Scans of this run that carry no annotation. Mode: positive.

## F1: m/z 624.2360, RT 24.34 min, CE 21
110.0816   37.6,
127.0697   33.6,
167.8521   32.1,
241.9451   33.6,
249.0616   32.3,
259.8589   31.1,
338.1200   39.9,
363.1891   39.3,
369.1238   43.9,
448.9501   33.5,
624.2344   100.0

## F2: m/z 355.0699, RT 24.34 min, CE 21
61.0285   9.2,
73.0468   20.2,
85.8716   7.5,
99.1104   9.1,
254.7409   9.3,
273.9987   7.9,
285.0088   13.8,
355.0694   100.0

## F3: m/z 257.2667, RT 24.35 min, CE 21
50.9064   8.3,
82.0620   8.6,
203.0857   49.7,
257.2674   100.0

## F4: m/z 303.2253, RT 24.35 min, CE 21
94.8703   40.0,
102.1279   100.0,
142.9384   43.8,
290.0300   46.7

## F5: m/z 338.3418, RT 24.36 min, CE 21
57.0625   11.7,
57.9206   12.5,
92.8677   13.5,
99.8728   11.7,
143.9936   13.8,
239.9512   12.1,
264.2292   12.4,
338.3416   100.0

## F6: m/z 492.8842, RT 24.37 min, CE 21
59.9482   26.3,
102.1279   100.0,
104.0285   21.6,
158.9639   95.3,
174.1315   23.7,
245.9852   24.2,
266.8260   28.1,
360.9107   29.2,
461.1892   23.4,
477.2911   28.5,
492.8861   39.2

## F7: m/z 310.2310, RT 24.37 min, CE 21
63.9122   16.8,
117.9718   17.5,
125.1070   20.5,
207.1860   30.0,
310.2307   100.0

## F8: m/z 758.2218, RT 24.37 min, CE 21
149.0448   4.2,
167.0555   5.7,
221.0845   2.9,
225.0426   5.6,
239.0949   5.5,
281.0511   6.8,
299.0620   29.5,
341.0187   4.4,
355.0709   9.4,
359.0283   17.2,
415.0364   11.8,
429.0899   12.1,
503.1057   10.0,
758.2211   100.0

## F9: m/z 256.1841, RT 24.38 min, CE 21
59.9614   1.5,
73.9090   1.2,
74.9152   1.5,
75.9426   1.5,
86.1172   1.4,
194.0092   10.8,
203.0859   7.2,
256.1842   100.0

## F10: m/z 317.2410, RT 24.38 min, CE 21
54.9481   17.2,
64.9419   20.7,
71.9737   23.7,
102.1279   70.5,
103.9827   18.5,
203.0854   100.0

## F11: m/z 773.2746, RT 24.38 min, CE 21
105.7000   90.8,
182.6614   77.9,
248.4623   89.7,
567.2593   100.0,
641.7084   82.2,
773.2781   91.4

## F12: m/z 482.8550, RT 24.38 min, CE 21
80.9478   18.4,
203.0856   100.0,
204.7907   17.1,
251.8458   15.8,
259.8141   18.7,
290.7385   20.7,
384.1201   18.5

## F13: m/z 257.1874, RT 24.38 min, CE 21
74.0782   9.0,
96.0833   9.0,
202.0673   9.5,
257.1875   100.0

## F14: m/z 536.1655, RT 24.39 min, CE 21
73.0185   19.8,
119.9850   17.2,
120.9127   16.7,
138.0055   19.2,
138.9072   20.3,
167.9815   16.4,
203.0851   100.0,
263.2999   18.8,
281.0510   34.6,
344.9768   28.3,
387.8265   20.4,
415.0375   37.8,
487.0598   19.8,
536.1620   36.7

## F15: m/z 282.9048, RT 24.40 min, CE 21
54.0104   89.9,
102.0716   84.0,
261.2062   100.0

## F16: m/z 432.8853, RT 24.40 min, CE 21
98.9842   21.0,
100.0948   20.6,
182.9153   20.8,
203.0855   100.0,
432.8842   33.9

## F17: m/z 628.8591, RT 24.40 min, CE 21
84.9640   16.8,
203.0856   100.0,
260.0126   18.3,
288.2643   18.5,
350.0765   17.9,
383.2314   20.8,
440.3828   22.7,
450.0591   19.2

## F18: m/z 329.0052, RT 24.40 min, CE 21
61.9977   100.0,
74.0966   61.3,
92.0785   63.6,
241.0935   68.3

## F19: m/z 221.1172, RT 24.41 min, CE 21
90.9767   27.6,
221.1172   100.0

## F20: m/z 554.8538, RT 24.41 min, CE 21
91.0263   62.8,
158.9639   100.0,
170.1565   71.3,
261.9173   67.4,
416.7569   76.2,
470.3112   62.9,
473.0867   78.8,
512.2874   71.3

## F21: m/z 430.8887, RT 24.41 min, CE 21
54.0698   49.8,
58.8933   48.2,
98.9841   77.3,
140.0178   48.9,
158.9640   100.0,
266.2602   56.2

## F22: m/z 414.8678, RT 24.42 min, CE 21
79.0139   70.1,
80.9480   82.3,
119.0858   100.0,
274.9933   59.4,
281.7592   56.7,
357.1355   70.1

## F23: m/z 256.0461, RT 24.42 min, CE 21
94.9078   6.9,
125.1072   8.0,
146.8152   7.0,
194.0094   58.1,
203.0853   28.8,
248.8008   6.6,
256.0459   100.0

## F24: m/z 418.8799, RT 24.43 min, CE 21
58.9511   17.8,
65.0033   17.7,
88.1184   18.3,
90.0555   20.3,
202.0774   100.0,
203.0849   23.8,
302.1717   21.3,
418.8776   23.0

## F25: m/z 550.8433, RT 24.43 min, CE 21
80.9478   23.2,
161.8047   14.1,
202.0772   100.0,
325.1627   16.0,
328.8406   16.5,
374.7317   15.6,
389.1483   16.5

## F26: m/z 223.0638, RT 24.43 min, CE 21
149.0237   21.5,
202.0777   90.7,
203.0821   15.1,
223.0640   100.0

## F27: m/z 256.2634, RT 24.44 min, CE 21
121.1173   1.4,
126.8473   1.3,
194.0089   9.9,
202.0777   8.2,
203.0844   2.5,
256.2634   100.0

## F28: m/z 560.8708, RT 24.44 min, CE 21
127.0845   16.1,
155.0270   16.8,
158.9643   43.0,
164.9616   14.1,
175.9655   15.2,
202.0776   100.0,
203.0820   23.9,
288.9231   15.3,
334.2396   16.4,
336.3055   17.2,
399.7037   16.0,
478.2805   16.2,
560.8720   29.2

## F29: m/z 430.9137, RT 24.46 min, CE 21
50.0226   17.3,
98.9841   29.1,
158.9642   37.7,
202.0774   100.0,
208.9530   23.7,
236.1503   16.2,
356.8152   16.3

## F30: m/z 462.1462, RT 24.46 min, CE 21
84.0860   17.4,
202.0778   100.0,
203.0845   28.9,
213.1629   21.5,
244.9047   16.5,
248.8969   16.5,
335.2264   17.9,
385.3579   17.9,
427.9014   19.9,
441.4441   17.8

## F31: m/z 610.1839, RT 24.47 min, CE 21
149.9002   7.8,
203.0851   59.5,
221.0839   10.8,
239.0952   15.4,
251.7333   8.2,
281.0511   8.8,
293.8261   8.0,
299.0619   22.7,
355.0699   64.7,
356.0698   12.2,
454.9777   8.5,
610.1824   100.0

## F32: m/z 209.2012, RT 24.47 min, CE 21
209.0821   2.0,
209.0957   3.5,
209.1168   4.7,
209.1313   5.3,
209.1533   9.3,
209.1648   3.9,
209.2011   100.0

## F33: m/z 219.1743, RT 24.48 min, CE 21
60.9027   7.0,
163.9358   7.5,
165.9021   6.7,
219.1743   100.0

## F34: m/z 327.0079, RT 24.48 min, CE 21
72.9784   88.7,
84.0884   99.1,
85.0959   99.9,
110.0767   100.0

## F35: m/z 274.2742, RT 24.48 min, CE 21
87.0921   14.2,
152.0302   11.4,
274.2733   100.0

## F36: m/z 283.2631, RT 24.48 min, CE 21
65.0521   46.9,
76.9861   47.5,
142.8574   53.9,
158.0126   51.2,
177.8462   56.3,
179.8448   50.3,
206.0511   55.1,
229.7810   52.2,
283.2627   100.0

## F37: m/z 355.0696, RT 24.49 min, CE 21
56.0649   6.9,
73.0469   14.7,
101.0302   6.8,
104.8931   7.1,
163.9090   7.2,
266.2490   6.7,
285.0102   15.4,
312.3100   7.7,
355.0699   100.0

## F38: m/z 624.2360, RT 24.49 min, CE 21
78.0732   14.0,
132.0493   16.4,
167.0972   14.1,
203.0858   100.0,
239.0955   20.8,
295.1036   30.9,
624.2367   46.3

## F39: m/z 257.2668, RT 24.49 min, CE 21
58.0417   8.0,
59.9837   9.9,
60.0154   9.4,
116.9023   8.2,
138.9222   8.7,
175.9577   9.2,
257.2671   100.0

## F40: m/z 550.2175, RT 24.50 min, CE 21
99.0816   80.5,
123.9743   81.2,
255.9627   96.3,
265.2007   80.8,
399.8217   92.1,
411.6639   100.0

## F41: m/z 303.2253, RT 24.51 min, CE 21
66.9182   15.3,
83.0958   12.8,
102.1279   38.0,
135.9480   15.0,
184.1031   14.4,
203.0852   100.0

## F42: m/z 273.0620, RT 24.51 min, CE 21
100.9793   94.7,
252.9967   100.0

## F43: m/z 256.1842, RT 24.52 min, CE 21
67.9330   1.6,
69.9297   1.7,
111.9720   1.5,
137.1101   1.4,
194.0092   13.2,
256.1842   100.0

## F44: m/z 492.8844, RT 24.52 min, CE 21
56.8985   16.8,
66.9962   16.6,
75.9356   14.4,
102.1276   100.0,
158.9641   36.8,
234.7747   14.9,
401.4098   17.0,
420.1632   16.5,
492.8830   31.0

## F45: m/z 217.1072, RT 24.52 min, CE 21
138.8440   6.2,
155.0705   21.4,
173.0808   23.0,
181.1413   6.5,
203.9254   6.3,
217.1057   100.0

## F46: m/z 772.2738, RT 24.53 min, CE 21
177.7961   56.2,
190.9816   58.7,
221.0850   65.5,
227.2303   63.6,
231.7502   52.7,
566.8482   63.1,
601.9367   59.5,
731.8015   56.3,
772.2693   100.0

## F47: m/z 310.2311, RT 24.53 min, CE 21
79.0342   17.0,
107.0647   19.4,
125.1073   23.1,
125.8327   16.7,
162.0870   17.2,
172.8270   16.8,
207.1858   48.2,
310.2311   100.0

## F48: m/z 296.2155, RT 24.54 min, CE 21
53.0447   5.9,
90.9768   7.2,
125.1073   22.6,
207.1855   36.4,
296.2155   100.0

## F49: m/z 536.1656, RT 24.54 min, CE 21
81.0047   34.2,
99.8534   34.0,
114.8435   34.4,
160.9652   31.3,
202.0900   61.5,
281.0519   42.1,
299.0619   84.7,
463.7353   42.7,
536.1630   100.0

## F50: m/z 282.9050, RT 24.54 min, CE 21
253.0674   84.6,
282.9061   100.0

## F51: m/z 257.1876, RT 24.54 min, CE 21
59.9066   10.8,
79.0849   10.3,
203.0858   77.0,
207.9067   10.5,
257.1876   100.0

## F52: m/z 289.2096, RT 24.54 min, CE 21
88.1121   24.0,
90.9734   22.9,
90.9768   82.0,
158.9640   68.6,
220.9344   100.0

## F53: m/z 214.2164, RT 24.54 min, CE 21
90.0096   13.3,
90.8664   12.4,
125.9470   12.7,
141.0006   27.5,
154.1590   31.9,
158.0269   70.4,
189.8028   12.2,
214.2162   100.0

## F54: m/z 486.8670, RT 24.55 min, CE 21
62.0737   87.9,
81.0626   80.4,
158.9633   96.3,
232.1808   100.0

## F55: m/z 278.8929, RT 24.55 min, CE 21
53.0654   11.7,
63.9188   11.7,
80.9479   32.6,
89.1030   11.2,
149.0231   100.0,
167.0336   33.4,
186.2117   11.9,
220.7711   15.4,
255.8816   11.9

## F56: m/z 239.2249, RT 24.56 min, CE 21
102.1279   100.0,
181.1189   37.2

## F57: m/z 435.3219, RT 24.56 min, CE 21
83.9225   81.2,
98.9842   100.0,
105.9018   85.9,
216.7529   87.6,
240.7838   82.0,
354.9001   95.0

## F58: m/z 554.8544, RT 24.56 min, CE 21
69.9517   14.8,
164.0167   14.9,
165.0104   17.3,
203.0857   100.0

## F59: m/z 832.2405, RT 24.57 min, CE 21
221.0853   12.0,
229.7577   5.0,
239.0954   12.8,
281.0518   9.8,
299.0626   12.9,
303.9409   5.4,
355.0699   51.1,
359.0277   6.9,
415.0363   9.6,
429.0887   7.0,
503.1070   5.7,
560.9481   6.0,
832.2394   100.0

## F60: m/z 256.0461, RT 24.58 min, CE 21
68.9410   6.7,
194.0092   59.9,
256.0458   100.0

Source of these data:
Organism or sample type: Homo sapiens; human cytomegalovirus
MS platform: Thermo Orbitrap Exploris 240
Preparation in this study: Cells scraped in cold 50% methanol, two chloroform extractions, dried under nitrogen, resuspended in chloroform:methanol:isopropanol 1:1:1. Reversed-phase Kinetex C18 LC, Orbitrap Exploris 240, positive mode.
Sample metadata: material: cultured primary fibroblast cells; strain: primary human foreskin fibroblasts (HFF); method: positive mode, reversed phase C18; time: 72 hours post infection; treatment: HCMV infection with vehicle (water)
Study: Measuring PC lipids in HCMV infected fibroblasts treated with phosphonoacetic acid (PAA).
